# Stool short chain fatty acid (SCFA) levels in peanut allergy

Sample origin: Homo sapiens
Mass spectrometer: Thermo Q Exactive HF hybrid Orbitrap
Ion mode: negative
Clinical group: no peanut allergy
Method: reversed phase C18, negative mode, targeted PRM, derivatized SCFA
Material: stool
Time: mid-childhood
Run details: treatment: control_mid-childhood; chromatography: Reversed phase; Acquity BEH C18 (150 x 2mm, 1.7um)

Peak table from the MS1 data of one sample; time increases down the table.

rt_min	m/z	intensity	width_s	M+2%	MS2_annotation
8.24	194.9240	4.4e4	3	-
8.26	181.9760	3.6e4	3	-
8.28	194.9240	4.6e4	2	-
8.31	325.0949	5.6e5	3	1	C16H13N4O4-
8.31	393.0827	6.6e4	3	-
8.31	205.9358	4.9e4	24	-
8.34	307.1418	6.4e4	3	-
8.35	194.9240	4.9e4	20	-
8.39	379.1942	4.9e4	3	-
8.39	316.1982	2.1e5	3	-
8.40	180.9232	6.0e4	59	-
8.40	181.9760	3.8e4	2	-
8.41	181.9760	3.9e4	1	-
8.42	226.9974	4.3e4	14	-
8.43	417.1175	5.4e5	3	2
8.43	485.1050	3.6e4	3	-
8.47	352.8544	5.4e4	61	-
8.47	181.9760	4.2e4	3	-
8.47	300.0996	2.2e5	3	-
8.47	346.1052	1.6e5	3	-
8.47	363.0956	9.8e4	3	-
8.47	306.0738	4.2e4	3	-
8.47	336.0765	5.5e4	3	29
8.51	226.9974	4.1e4	2	-
8.51	307.1418	1.1e5	3	-
8.51	181.9760	3.8e4	4	-
8.54	226.9974	3.8e4	2	-
8.56	226.9974	3.6e4	2	-
8.57	181.9760	3.6e4	2	-
8.58	181.9760	4.0e4	1	-
8.59	226.9974	3.9e4	1	-
8.61	181.9760	3.6e4	2	-
8.62	226.9975	4.2e4	5	-
8.64	456.1285	4.1e4	3	-
8.64	456.0981	3.5e4	3	-
8.66	387.1068	4.2e6	3	2
8.66	450.1026	2.7e5	4	-
8.66	423.0837	2.6e5	4	32
8.66	455.0944	2.0e5	3	-
8.66	310.1607	1.4e5	3	-
